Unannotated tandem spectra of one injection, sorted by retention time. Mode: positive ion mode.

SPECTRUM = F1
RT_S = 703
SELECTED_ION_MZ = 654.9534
# Peak m/z	Relative intensity
117.0947	84.7
226.9574	100.0
395.2509	51.1
403.2463	49.2
417.2700	60.1
433.2845	55.6
438.2956	85.1
446.2849	63.4
453.2983	99.6
467.8212	54.1
468.7992	60.8
482.3152	63.4
489.8389	48.1
496.3376	75.7
497.3245	68.3
504.3274	57.8
505.3401	64.2
511.3365	98.5
511.8436	57.1
526.3486	54.8
540.3489	67.2
554.3736	91.4
569.3842	73.5
577.3846	89.2
583.3876	71.6
598.4069	60.1
651.4358	51.1
652.4453	70.9
652.6883	86.2

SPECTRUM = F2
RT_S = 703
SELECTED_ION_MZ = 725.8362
# Peak m/z	Relative intensity
99.0853	1.9
117.0951	4.5
157.1071	2.0
157.1257	1.9
175.1365	3.5
186.1277	3.0
233.1783	1.8
313.2023	2.4
331.2123	2.0
351.2275	2.7
371.2442	2.8
380.2490	5.8
380.7503	2.4
389.2532	6.3
409.2700	7.5
409.7719	3.7
438.2907	8.4
438.7932	3.9
447.2953	6.4
467.3114	8.2
467.8144	3.0
496.3326	6.6
496.8364	3.5
505.3373	5.3
525.3531	6.2
525.8563	3.0
554.3729	3.7
554.8787	2.2
563.3796	5.5
583.3958	2.9
612.4176	1.8
621.4197	5.5
622.4216	1.8
679.4630	6.3
680.4675	2.6
725.8369	100.0

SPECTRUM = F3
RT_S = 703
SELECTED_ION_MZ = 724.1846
# Peak m/z	Relative intensity
115.0790	23.6
117.0949	59.7
157.1063	30.2
157.1256	28.3
175.1364	57.9
186.1271	35.7
233.1779	37.7
313.2028	34.3
351.2281	30.8
371.2424	26.5
380.2494	62.2
380.7500	28.6
389.2523	75.0
409.2705	82.4
409.7715	35.2
438.2913	88.7
438.7931	43.9
447.2955	89.6
448.2968	23.6
467.3115	100.0
467.8147	46.8
496.3339	91.2
496.8346	47.4
505.3387	73.8
525.3549	64.5
525.8552	29.5
554.3745	47.1
563.3776	63.6
564.3808	23.6
583.3992	31.9
612.4196	22.0
621.4194	77.9
622.4250	36.5
679.4627	88.7
680.4634	34.1

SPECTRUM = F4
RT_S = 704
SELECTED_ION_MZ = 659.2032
# Peak m/z	Relative intensity
117.0952	2.0
157.1233	2.6
175.1346	1.7
216.9246	2.8
226.9559	4.9
366.2298	1.7
371.2465	2.0
380.2470	3.7
389.2523	2.2
409.2669	3.3
419.2607	1.8
424.2762	1.7
447.2943	2.6
467.3150	1.9
482.3164	1.7
505.3346	2.1
525.3520	1.7
540.3574	1.9
554.3773	2.3
645.1910	3.0
655.6271	2.6
655.9416	54.7
656.0706	1.7
656.1926	100.0
656.3525	1.8
656.4442	74.2
656.6945	53.3
656.7686	1.8
656.9445	19.4
657.2010	6.2
657.4432	5.5
657.6866	1.6
659.2033	36.1

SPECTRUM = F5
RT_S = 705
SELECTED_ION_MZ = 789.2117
# Peak m/z	Relative intensity
117.0945	3.9
175.1364	4.7
186.1288	3.7
215.1460	2.7
226.9552	4.0
233.1779	2.6
389.2514	3.7
417.2654	4.3
438.2897	3.3
446.2870	3.7
447.2988	2.8
467.3118	3.8
475.3091	4.1
489.3276	2.9
496.3395	3.3
504.3289	4.9
504.8335	3.0
505.3345	3.5
525.3579	3.2
533.3530	3.3
533.8517	3.1
554.3740	2.8
563.3759	3.2
583.3984	3.1
621.4282	2.5
679.4642	2.6
725.4957	2.7
725.8356	3.2
726.1716	3.0
737.5073	3.3
740.1786	3.1
740.5103	4.5
740.8461	3.0
753.4993	3.1
786.0214	3.5
789.2104	100.0

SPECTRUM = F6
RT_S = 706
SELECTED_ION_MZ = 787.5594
# Peak m/z	Relative intensity
99.0853	61.5
117.0937	100.0
157.1265	84.5
175.1347	75.8
186.1283	68.5
233.1788	76.1
347.2020	58.8
371.2417	55.2
387.2432	55.2
388.2480	56.1
389.2513	52.4
417.2698	75.8
438.2944	95.8
446.2882	91.8
447.2909	69.7
463.2912	90.3
467.3159	66.7
475.3036	67.0
496.8339	54.5
504.3293	95.8
505.3338	68.2
533.3535	62.7
562.3752	62.4
563.3793	69.1
591.3887	57.0
620.4091	71.2
621.4241	77.9
679.4668	63.6
725.5038	54.8
725.8351	82.1
737.5073	76.7
740.1641	70.9
740.5141	79.1
740.8487	65.5
785.5146	89.4
786.0214	71.2

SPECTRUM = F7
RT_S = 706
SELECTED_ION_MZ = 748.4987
# Peak m/z	Relative intensity
99.0854	2.5
157.1272	1.6
158.9687	1.5
216.9256	1.5
226.9570	3.0
244.1707	1.5
447.2933	2.1
453.2974	1.7
460.2977	1.4
489.3213	1.5
703.7272	2.1
703.9698	3.0
706.7335	2.3
706.9911	2.1
725.4115	1.9
725.5024	94.5
725.8375	100.0
726.0582	2.6
726.1734	57.7
726.5039	35.0
726.8390	15.4
727.1707	3.4
727.5118	1.4
727.8522	1.7
728.4921	5.6
728.7462	2.6
728.9970	3.1
729.2438	1.6
729.4953	2.2
737.0022	2.3
744.8410	15.0
745.1698	13.7
745.5115	5.3
745.8372	3.4
746.1788	3.3
746.5139	1.9

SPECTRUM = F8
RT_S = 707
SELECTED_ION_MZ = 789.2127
# Peak m/z	Relative intensity
87.0491	2.8
99.0836	3.4
117.0961	4.5
157.1253	2.6
175.1357	3.2
186.1296	2.8
226.9543	3.7
347.2056	2.2
380.2525	2.6
389.2578	3.8
409.2705	2.7
417.2655	2.2
417.7713	2.4
424.2764	2.3
431.2828	2.3
438.2890	7.7
446.2888	3.1
447.2937	3.5
467.3122	4.4
475.3106	4.6
496.3331	3.7
504.3297	4.4
504.8368	2.2
505.3358	3.1
533.3550	3.8
562.3759	2.8
563.3792	3.4
620.4204	2.6
621.4210	2.5
637.4252	2.2
678.4565	2.4
679.4536	2.7
737.5109	3.1
740.5098	2.9
753.5065	2.5
789.2092	100.0

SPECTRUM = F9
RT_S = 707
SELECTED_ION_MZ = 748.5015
# Peak m/z	Relative intensity
87.0474	1.7
216.9245	1.3
226.9549	2.3
366.2354	1.4
380.2500	1.4
540.8562	1.6
706.7338	1.9
725.1742	1.5
725.5021	100.0
725.7045	2.6
725.8356	98.0
725.9205	2.8
726.0253	1.7
726.0723	1.4
726.1697	56.8
726.3284	2.5
726.3926	2.3
726.4419	2.4
726.5060	31.8
726.6891	1.5
726.8391	16.1
727.1697	4.4
727.5079	2.3
728.4871	1.9
728.7441	4.4
728.9949	2.0
729.5071	2.5
744.5068	1.7
744.7361	1.5
744.8428	21.1
745.1736	12.6
745.5139	10.4
745.8408	3.7
746.1630	1.9
746.4957	1.6
746.6558	1.3

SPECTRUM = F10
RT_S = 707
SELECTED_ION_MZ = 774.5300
# Peak m/z	Relative intensity
99.0848	4.9
117.0958	5.1
175.1387	2.9
186.1288	3.4
215.1481	3.1
226.9544	5.3
380.2496	3.4
395.2558	3.4
409.2651	4.2
409.7677	2.9
419.2640	3.7
424.2762	4.3
438.2902	3.1
453.2999	5.8
453.7966	3.6
467.3120	2.9
482.3200	5.6
482.8188	2.8
496.3305	3.9
505.3344	2.8
511.3394	3.2
525.3593	2.8
540.3574	4.3
554.3721	3.2
563.3819	3.2
598.4042	3.0
621.4148	3.2
679.4648	3.5
709.4718	3.6
725.5025	15.4
725.8362	15.1
726.1657	8.6
726.5021	4.2
737.5073	4.7
767.5125	3.0
774.5348	100.0

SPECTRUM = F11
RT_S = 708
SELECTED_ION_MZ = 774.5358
# Peak m/z	Relative intensity
117.0953	5.4
157.1259	3.1
175.1371	2.4
226.9541	4.0
233.1777	3.7
389.2506	3.7
395.2594	2.6
409.2707	3.2
419.2625	2.4
424.2728	4.9
424.7779	2.7
438.2903	4.1
447.2907	3.9
453.2961	3.2
453.7962	2.9
467.3129	3.7
467.8124	2.7
482.3173	3.5
482.8119	2.7
496.3296	3.2
496.8359	2.3
511.3428	2.6
511.8405	2.2
525.3507	3.3
540.3581	4.7
563.3779	2.7
569.3833	2.3
621.4194	2.9
725.5005	8.8
725.8360	11.4
726.1708	5.6
726.5027	3.3
737.5098	3.3
767.5154	4.1
773.0270	2.3
774.5345	100.0

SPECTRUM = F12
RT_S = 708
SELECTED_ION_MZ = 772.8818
# Peak m/z	Relative intensity
117.0949	76.4
172.1131	21.3
175.1373	47.1
186.1279	28.4
226.9532	54.0
233.1770	24.6
361.2250	26.7
366.2331	27.5
380.2465	20.4
389.2534	27.3
419.2664	24.7
424.2733	38.7
438.2946	20.0
447.2914	33.7
453.2967	32.8
467.3070	24.5
477.3026	37.0
482.3162	41.1
482.8207	21.3
487.3204	20.8
496.3348	32.6
511.3414	29.0
525.3595	26.3
540.8570	26.3
554.3759	31.1
563.3759	24.0
621.4181	23.2
627.9266	19.9
679.4587	29.3
709.4704	32.1
725.5024	94.7
725.8335	100.0
726.1689	59.8
726.5019	45.9
737.5067	38.9
767.5099	34.9

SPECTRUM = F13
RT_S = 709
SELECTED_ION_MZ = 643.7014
# Peak m/z	Relative intensity
117.0984	19.3
157.1271	29.1
158.9718	16.8
177.1174	19.1
409.2690	20.1
431.2878	18.1
432.2802	20.6
438.2907	29.9
453.2873	15.5
454.2876	16.2
460.3026	19.5
467.3115	31.8
475.3133	18.6
482.3187	18.5
489.3224	24.6
496.3364	30.2
505.3390	15.8
525.8564	17.6
547.3647	20.5
548.3615	15.5
554.3726	14.9
603.4066	15.3
607.3963	15.3
612.4224	17.1
640.4089	100.0
640.9131	83.0
641.4171	42.4
641.6849	20.9
641.9186	26.1

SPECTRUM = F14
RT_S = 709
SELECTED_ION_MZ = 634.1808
# Peak m/z	Relative intensity
87.0492	6.3
90.9819	9.7
158.9691	34.7
216.9335	4.8
226.9546	60.6
347.2076	4.6
362.9202	4.7
373.7505	4.5
395.2405	4.6
409.2731	4.2
424.2710	4.3
431.2797	6.8
447.2901	4.4
453.3022	4.6
460.3082	9.3
525.3564	5.9
547.3775	4.3
548.8576	4.7
555.3745	5.2
562.3828	4.8
631.1691	4.6
631.4075	29.4
632.4222	14.9
634.1768	100.0

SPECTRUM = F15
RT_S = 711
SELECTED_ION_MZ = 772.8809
# Peak m/z	Relative intensity
99.0852	42.0
117.0945	55.8
157.1235	32.3
175.1375	51.4
226.9539	77.2
233.1771	34.1
313.2018	33.6
361.2218	40.6
389.2553	30.4
395.2561	44.1
409.2705	58.2
424.2740	33.4
438.2902	41.2
447.2941	45.2
453.2942	65.8
453.7975	34.7
467.3133	65.4
477.2981	29.5
482.3170	84.9
505.3405	40.2
511.3367	68.0
525.3575	34.1
535.3482	32.9
540.3583	48.7
554.3733	35.2
563.3756	37.0
593.3848	29.5
598.3986	34.6
621.4191	40.8
651.4261	34.7
709.4692	36.7
725.5033	86.0
725.8314	100.0
726.1692	62.3
737.5004	37.5
767.5175	42.5

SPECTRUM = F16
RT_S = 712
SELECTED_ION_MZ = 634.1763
# Peak m/z	Relative intensity
87.0496	3.3
90.9821	5.1
99.0863	2.2
157.1065	2.1
158.9673	15.7
226.9536	26.1
362.9272	2.1
380.2480	4.2
431.2795	3.8
438.2909	3.2
439.2818	2.2
446.2869	2.3
467.3134	4.9
475.3036	2.1
489.3195	2.1
496.3342	2.4
511.3427	3.1
525.8570	2.4
548.3629	2.8
554.3751	3.1
631.4030	11.6
632.0892	2.4
632.4106	4.9
634.1796	100.0

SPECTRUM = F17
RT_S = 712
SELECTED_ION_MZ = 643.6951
# Peak m/z	Relative intensity
117.0950	23.2
175.1368	21.3
186.1265	16.0
344.2178	17.2
363.1964	17.9
373.2389	20.3
380.2495	18.0
409.2704	18.0
425.2654	17.3
431.7838	15.3
438.2940	24.6
438.7988	23.3
447.2920	21.6
454.2872	16.7
460.3032	20.6
467.3113	23.0
483.3092	15.3
489.3224	23.0
496.3347	40.9
496.8354	16.5
504.3314	16.2
525.8544	17.2
541.3502	15.5
563.3738	18.6
576.3936	18.6
611.3959	19.6
612.4255	16.7
621.4229	25.2
623.4197	15.0
640.4138	90.7
640.9095	100.0
641.4230	66.1
641.9431	29.5

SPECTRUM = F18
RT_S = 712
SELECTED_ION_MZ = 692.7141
# Peak m/z	Relative intensity
115.0780	6.8
117.0944	6.3
133.0876	4.6
158.9697	5.4
175.1360	5.5
216.9273	5.2
226.9525	9.8
371.2476	6.0
438.2891	4.7
447.2943	5.2
449.2812	5.4
453.2978	6.0
454.2884	6.4
467.3073	5.9
487.3242	5.4
496.3304	5.1
497.3241	5.9
505.3315	5.3
519.3349	5.1
526.3365	6.4
554.3684	5.0
555.3643	6.7
563.3712	5.6
583.3956	4.9
583.8815	4.7
584.3871	6.1
613.4075	6.0
679.4630	6.1
689.2181	6.8
689.4533	11.4
692.7159	100.0

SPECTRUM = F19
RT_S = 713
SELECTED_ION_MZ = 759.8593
# Peak m/z	Relative intensity
117.0944	5.7
175.1366	5.1
216.9249	3.9
226.9535	4.5
380.2491	3.1
402.2615	4.1
409.2702	5.6
431.2844	7.1
431.7868	3.3
438.2919	3.9
438.7892	4.4
447.2970	6.3
460.3047	6.2
460.8022	4.0
467.3101	5.6
489.3283	7.1
489.8219	3.1
491.3238	3.4
496.3343	5.5
496.8297	3.3
505.3320	3.4
518.3461	3.8
525.8528	3.5
547.3699	4.6
563.3806	3.5
583.9014	3.1
621.4210	4.7
665.4501	4.2
679.4695	4.2
737.5063	4.0
740.1844	3.2
740.5093	3.8
756.4990	5.4
756.9880	3.4
757.5062	3.8
759.8575	100.0

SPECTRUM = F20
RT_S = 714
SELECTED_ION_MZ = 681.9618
# Peak m/z	Relative intensity
186.1263	5.6
226.9593	8.6
381.2350	6.4
395.2521	8.6
403.2475	8.4
410.2583	6.5
417.2723	6.0
446.2850	6.7
461.2932	9.3
461.7953	6.9
463.2867	5.6
467.3166	8.0
475.2943	6.1
482.3241	5.9
496.8406	5.9
504.3371	8.3
526.3422	13.0
533.3480	10.4
547.3610	5.7
548.3627	5.9
551.3348	6.6
554.3710	6.7
554.8754	6.3
555.3578	6.2
562.3653	9.1
583.3892	7.2
591.3817	5.8
620.4066	7.2
620.9181	7.0
657.4290	5.7
664.9344	5.5
678.4558	20.2
678.7026	10.6
678.9555	13.8
679.4602	13.3
681.9587	100.0

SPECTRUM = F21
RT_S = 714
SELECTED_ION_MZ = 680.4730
# Peak m/z	Relative intensity
117.0939	21.7
133.0886	12.6
226.9548	24.8
270.9828	15.3
380.2407	12.7
417.2628	16.0
431.2770	17.8
438.2904	16.5
439.2865	12.5
446.2875	18.6
475.3057	16.1
496.3399	17.3
497.3295	16.6
504.3255	14.3
511.3311	13.7
533.3527	20.6
554.3668	12.2
577.8883	13.7
606.3920	13.9
620.4055	12.3
620.9286	12.4
645.1852	14.3
666.9474	19.3
667.4330	16.6
676.9572	13.0
677.2116	22.5
677.4084	100.0
677.4698	43.0
677.7144	16.7
677.9575	45.0
678.2077	58.5
678.4548	64.8
678.7087	40.3
678.9610	24.5
680.4731	26.9

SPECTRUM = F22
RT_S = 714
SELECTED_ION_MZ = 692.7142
# Peak m/z	Relative intensity
117.0955	6.6
157.1243	8.6
175.1337	5.9
177.1127	6.2
226.9563	17.9
233.1757	6.5
389.2510	6.3
409.7693	5.9
410.2654	6.0
438.2899	6.8
446.2898	6.6
447.2892	7.7
460.3029	6.3
461.3129	5.8
467.8109	5.9
468.3055	6.5
496.3295	6.6
497.3236	6.1
505.3244	7.9
511.3275	7.0
525.3482	7.0
526.3464	7.6
540.3638	6.0
554.3722	7.4
569.3813	6.3
584.3945	6.4
620.4084	7.2
621.4120	9.1
642.4259	6.3
681.4471	7.2
686.4579	5.8
689.4569	10.2
692.7170	100.0

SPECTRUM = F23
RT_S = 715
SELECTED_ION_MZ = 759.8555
# Peak m/z	Relative intensity
99.0835	3.0
117.0959	4.4
175.1364	4.1
186.1276	2.7
226.9554	3.0
373.2391	4.0
375.2396	3.1
380.2509	4.3
389.2538	3.0
402.2615	5.1
409.2663	3.7
409.7733	2.6
431.2846	3.9
438.2889	5.1
447.2960	4.6
460.3004	4.0
460.8067	3.9
467.3123	6.2
467.8126	3.3
489.3253	3.7
491.3209	3.2
496.3296	4.4
496.8339	3.2
518.3491	4.4
518.8459	3.1
525.3528	2.9
525.8539	3.6
547.3619	2.8
563.3788	3.1
605.4117	2.9
621.4213	2.9
679.4638	3.7
723.4883	2.6
737.5002	2.6
756.5048	2.8
759.8589	100.0

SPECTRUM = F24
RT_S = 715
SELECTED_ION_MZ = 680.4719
# Peak m/z	Relative intensity
115.0816	12.3
157.1259	16.0
175.1358	17.9
177.1147	14.7
417.2601	16.1
438.2925	13.6
446.2870	14.4
447.2949	12.5
461.2934	13.3
482.3163	16.6
496.3365	16.7
497.3225	17.0
533.3498	20.0
533.8621	13.8
540.3575	17.3
541.3557	20.1
554.3770	12.8
555.8712	12.9
562.3716	20.3
591.3893	17.9
613.4051	18.1
649.4406	13.8
657.4372	12.8
677.4131	100.0
677.7145	21.5
677.9580	51.7
678.2074	43.4
678.4139	41.6
678.4557	42.8
678.9568	16.6
680.4702	39.7

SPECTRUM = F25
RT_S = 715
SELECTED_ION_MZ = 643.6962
# Peak m/z	Relative intensity
117.0934	18.5
176.0667	13.9
216.9247	17.2
226.9514	15.0
380.2540	28.4
389.2450	23.6
402.2579	14.8
409.2715	29.6
431.2837	18.5
433.2819	19.0
438.2891	48.3
438.7902	14.1
447.2968	22.4
454.2853	23.0
467.3091	48.9
467.8157	17.8
496.3263	28.9
496.8293	47.1
512.3253	19.9
525.3489	19.4
541.3441	20.3
547.3650	26.8
570.3796	17.9
583.3933	16.6
640.3534	26.9
640.4114	94.9
640.9138	100.0
641.4182	60.4
641.9204	37.1

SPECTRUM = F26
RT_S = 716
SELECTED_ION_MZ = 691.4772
# Peak m/z	Relative intensity
117.0962	34.4
157.1265	37.2
175.1351	32.8
216.9239	75.6
226.9533	51.2
371.2453	36.5
380.2470	33.2
388.2452	33.2
438.2856	47.0
439.2893	35.7
453.2970	32.3
467.3104	65.8
467.8158	36.1
489.3243	33.0
496.3221	31.9
497.3224	36.5
504.3325	34.6
505.3380	49.3
511.3317	33.4
518.3404	33.4
525.3450	53.5
525.8576	52.8
554.3826	48.2
555.3740	35.9
562.3681	34.0
612.4165	39.7
621.4220	33.0
688.9673	35.1
689.4440	90.8
691.4719	100.0

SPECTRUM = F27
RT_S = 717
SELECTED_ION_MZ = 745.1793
# Peak m/z	Relative intensity
117.0940	6.2
175.1365	5.4
186.1275	6.0
233.1777	3.4
244.1666	3.1
313.2010	4.3
351.2256	4.0
380.2490	6.0
389.2517	6.2
409.2690	7.5
409.7720	3.9
438.2890	9.8
438.7908	7.0
447.2955	6.8
467.3140	8.5
467.8149	6.1
496.3394	3.9
496.8381	5.0
505.3353	6.6
525.3547	9.4
525.8602	4.3
554.3716	3.6
563.3788	3.4
583.3981	3.8
621.4197	4.8
679.4575	6.3
725.4982	11.3
725.8377	12.0
726.1717	7.9
726.5010	3.9
737.5004	7.0
738.5046	3.9
743.0040	4.2
743.2523	6.7
743.5062	5.7
745.1816	100.0

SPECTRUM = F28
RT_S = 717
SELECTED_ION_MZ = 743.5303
# Peak m/z	Relative intensity
115.0783	19.8
117.0948	25.4
175.1362	25.0
186.1268	28.1
380.2483	29.5
389.2497	30.5
409.2693	41.0
438.2891	48.0
438.7959	18.6
447.2942	31.9
467.3110	50.2
467.8139	18.2
496.3322	36.8
496.8336	21.9
505.3378	25.6
525.3524	44.3
525.8557	25.3
554.3746	29.2
554.8752	20.7
563.3741	34.8
612.4183	18.8
621.4214	32.5
679.4653	44.1
725.4995	46.1
725.8324	71.0
726.1688	31.4
737.5049	37.0
738.5069	18.6
739.9959	24.6
740.1754	61.8
740.2498	39.2
740.5059	100.0
740.7490	21.2
740.8427	51.8
741.1744	19.9
741.5103	18.8

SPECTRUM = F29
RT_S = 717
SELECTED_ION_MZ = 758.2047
# Peak m/z	Relative intensity
99.0844	55.3
117.0943	100.0
157.1257	52.8
175.1363	41.8
226.9530	55.3
344.2187	48.7
380.2438	51.4
402.2612	50.3
409.2726	62.4
431.2838	63.2
431.7845	51.6
433.2785	62.4
438.2874	75.3
447.2968	64.9
460.3039	54.8
467.3088	77.1
489.3244	80.2
489.8319	46.1
491.3181	61.8
496.3356	61.5
496.8328	50.7
505.3397	43.3
518.3489	66.0
547.3604	50.8
547.8644	46.6
549.3660	48.6
554.3725	66.0
605.4064	45.7
607.4062	48.5
621.4230	53.7
665.4440	52.7
723.4922	56.6
737.5055	45.8
754.5179	66.3
754.7621	50.4
756.4961	48.0

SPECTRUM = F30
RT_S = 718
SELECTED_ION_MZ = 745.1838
# Peak m/z	Relative intensity
117.0949	6.5
175.1371	3.8
186.1280	4.6
233.1765	4.2
342.2226	2.9
351.2264	3.3
380.2498	6.3
389.2515	6.1
409.2697	8.7
409.7729	3.7
438.2895	11.4
438.7907	4.4
447.2954	5.6
467.3110	8.6
467.8139	5.1
496.3300	7.6
496.8339	4.5
505.3347	5.7
525.3533	5.4
525.8529	3.2
554.3767	5.0
554.8803	3.0
563.3793	5.0
583.3900	4.6
621.4221	5.1
679.4659	6.9
680.4634	3.0
725.5018	5.3
725.8340	7.4
726.1689	3.5
726.5043	2.4
737.5009	6.1
738.5095	3.2
743.2504	4.7
743.5065	3.7
745.1827	100.0

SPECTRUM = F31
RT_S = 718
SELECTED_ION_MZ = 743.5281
# Peak m/z	Relative intensity
117.0967	50.7
157.1255	32.8
175.1363	57.5
186.1263	37.5
371.2416	28.4
380.2467	41.7
380.7485	22.3
389.2540	50.1
409.2695	70.6
438.2898	89.5
438.7888	40.0
447.2951	60.4
467.3081	69.1
467.8106	27.6
496.3326	56.4
496.8315	38.5
505.3359	40.9
525.3502	57.3
525.8608	24.8
554.3726	47.5
554.8757	20.6
563.3800	54.9
583.3939	24.4
621.4219	38.7
679.4633	65.2
725.4929	36.6
725.8353	36.0
726.1668	27.5
737.5023	53.5
738.5076	31.2
739.9918	37.3
740.1731	37.4
740.2425	34.7
740.5068	100.0
740.7474	27.9
740.8415	27.8

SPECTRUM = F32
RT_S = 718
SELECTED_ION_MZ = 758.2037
# Peak m/z	Relative intensity
87.0484	48.5
117.0951	100.0
157.1249	40.6
175.1364	66.2
186.1291	53.7
226.9520	51.8
373.2394	58.2
389.2514	44.9
402.2610	56.7
409.2671	59.2
409.7722	43.9
431.2805	65.7
433.2816	60.4
438.2905	82.7
447.2879	52.1
460.3021	73.9
460.8073	57.9
467.3106	75.5
489.3207	67.1
491.3234	47.6
505.3435	63.3
518.3441	46.2
525.3552	53.7
547.3655	69.5
576.3886	48.8
583.3931	42.1
605.4125	49.3
607.4033	48.6
621.4156	42.0
665.4410	46.2
679.4594	55.9
723.4835	59.6
737.5013	61.5
754.5148	64.5
754.7698	61.8
756.5007	50.0

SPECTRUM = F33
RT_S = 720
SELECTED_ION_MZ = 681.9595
# Peak m/z	Relative intensity
99.0851	5.2
117.0938	12.5
133.0894	5.3
157.1274	5.4
395.2556	4.7
417.2725	6.2
439.2823	4.7
447.2879	6.5
453.2953	5.0
460.3063	5.4
461.2927	5.0
467.3127	8.2
467.8148	6.6
489.3212	8.2
496.8359	6.3
497.3194	4.7
504.3339	5.2
525.3504	6.1
527.3351	5.1
533.3538	5.0
540.3591	6.5
540.8695	4.8
541.3520	5.7
547.3633	5.0
548.3600	5.6
554.8715	7.4
562.3755	6.6
599.3959	4.8
635.4192	4.7
678.4193	5.8
679.4238	5.0
681.9604	100.0

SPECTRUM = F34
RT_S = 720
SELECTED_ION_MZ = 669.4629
# Peak m/z	Relative intensity
117.0921	13.2
158.9670	23.1
226.9510	70.1
381.2416	12.6
405.2463	16.4
417.2650	18.7
424.2759	15.6
431.2809	18.7
438.2987	15.4
497.3246	18.3
511.3325	12.6
519.3376	15.1
533.3510	19.3
540.3599	13.8
548.3562	12.9
606.3943	18.1
623.3995	12.6
634.4214	16.0
656.4417	13.5
665.9581	49.8
666.2093	100.0
666.4630	90.6
666.7094	73.7
666.7834	21.4
666.9575	52.2
667.1093	16.9
667.2006	33.0
667.4482	45.1
667.7010	25.1

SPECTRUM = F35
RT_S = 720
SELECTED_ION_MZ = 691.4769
# Peak m/z	Relative intensity
117.0960	53.3
175.1369	35.9
216.9266	56.2
226.9532	100.0
371.2405	35.9
380.2461	33.4
381.2397	37.5
389.2505	53.3
409.2675	41.2
410.2575	48.8
431.2805	45.7
438.2960	48.1
447.2941	45.3
467.3142	47.8
467.8192	32.2
489.3205	44.1
496.3259	33.6
525.3487	46.9
525.8600	35.3
554.3718	36.5
554.8811	42.8
555.3735	35.4
583.4021	64.7
583.8923	42.4
621.4232	32.0
634.4246	34.8
670.9514	74.4
671.2015	67.0
671.4559	58.0
679.4587	40.6
689.4541	58.6
691.4777	66.4

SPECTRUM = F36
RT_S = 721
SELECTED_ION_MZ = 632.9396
# Peak m/z	Relative intensity
81.0389	14.0
90.9813	21.2
151.0886	11.9
158.9664	80.6
175.1361	13.3
226.9553	100.0
374.2287	12.0
380.7478	10.2
403.2556	12.2
409.2709	13.1
409.7686	16.3
438.2889	10.2
438.7917	10.6
447.2944	24.2
461.2985	12.4
467.3127	28.1
467.8122	10.6
489.3239	18.4
496.3295	11.3
525.3499	20.7
525.8498	14.1
548.3603	14.9
554.3766	18.8
554.8741	10.6
576.3863	11.6
583.3840	12.5
606.9104	10.4
621.4218	12.3
630.3990	11.6
631.4072	45.5

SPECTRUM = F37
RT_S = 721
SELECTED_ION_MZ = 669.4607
# Peak m/z	Relative intensity
87.0501	18.7
89.0638	19.5
90.9815	21.2
117.0940	22.6
158.9682	40.6
175.1357	24.3
191.1304	16.4
226.9541	63.5
417.2630	20.5
460.2947	16.9
461.2932	15.8
467.3083	15.2
477.3062	15.4
497.3243	19.0
504.3259	19.0
555.3618	29.0
562.3718	18.3
577.8727	15.2
591.8912	15.7
613.3996	17.0
621.4128	23.9
623.4020	17.4
665.9530	65.5
666.2082	82.2
666.4587	100.0
666.7161	68.5
666.9553	59.9
667.2086	47.8
667.4503	40.7
667.7020	19.0

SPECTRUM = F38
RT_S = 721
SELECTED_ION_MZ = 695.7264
# Peak m/z	Relative intensity
87.0501	5.2
117.0942	5.0
175.1362	4.6
186.1275	5.3
216.9253	5.9
226.9555	11.6
389.2554	5.9
409.2768	4.4
431.2797	4.8
438.2892	10.9
438.7956	5.4
439.2806	4.5
467.3153	6.3
496.3306	9.4
496.8344	7.8
518.3482	5.2
525.3502	7.1
525.8560	5.1
526.3511	4.4
554.3766	9.3
612.4215	8.4
679.4532	4.8
681.4541	12.3
681.7039	10.0
681.9607	12.6
682.2039	8.4
691.9728	5.4
692.2217	6.5
692.4638	57.9
692.7164	100.0
692.9658	63.5
693.2153	37.3
693.4701	23.3
693.7202	8.2
693.9760	5.0
695.7244	82.7

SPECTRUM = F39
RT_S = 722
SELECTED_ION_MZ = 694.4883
# Peak m/z	Relative intensity
115.0800	4.1
117.0973	3.9
186.1263	4.4
226.9538	12.6
381.2386	3.9
409.2677	5.6
438.2932	9.1
438.7959	4.5
447.2952	6.3
467.3131	9.2
467.8145	4.7
496.3307	6.0
496.8347	7.0
497.3164	4.7
525.3566	9.1
525.8561	5.3
554.3763	5.5
583.3911	7.7
584.3879	4.7
612.9146	4.5
621.4174	4.0
679.4574	4.4
681.4547	12.4
681.7141	12.1
681.9546	4.8
691.4747	12.2
691.7261	8.7
691.9796	11.6
692.2209	7.8
692.4659	62.3
692.7151	100.0
692.9651	72.6

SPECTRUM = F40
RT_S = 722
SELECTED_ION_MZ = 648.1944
# Peak m/z	Relative intensity
90.9807	7.7
99.0856	5.5
226.9559	13.6
431.2823	11.2
433.2838	5.6
438.7951	7.3
447.2955	6.9
489.3254	8.8
496.3254	7.5
518.8495	6.5
525.3482	5.4
547.3627	6.3
554.3707	9.9
583.3994	5.2
605.4088	5.2
605.9302	5.2
612.4092	7.2
621.4116	5.6
633.9425	5.9
634.4344	5.6
641.4340	9.0
644.9339	65.3
645.1879	97.5
645.4379	62.4
645.6859	47.4
645.9341	14.5
646.1933	9.2
646.4347	23.2
648.1921	100.0

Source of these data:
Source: Mus musculus
Acquired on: impact
Sample: infection phase: post; treatment: Trypanosoma cruzi infection (CL+Luc); material: feces; health: Chagas disease (infected); extract: 50% methanol; method: LC-MS C18 positive ESI, maXis Impact; time: day 3 post-infection; latitude and longitude as deposited: 32.84 N, 117.26 W
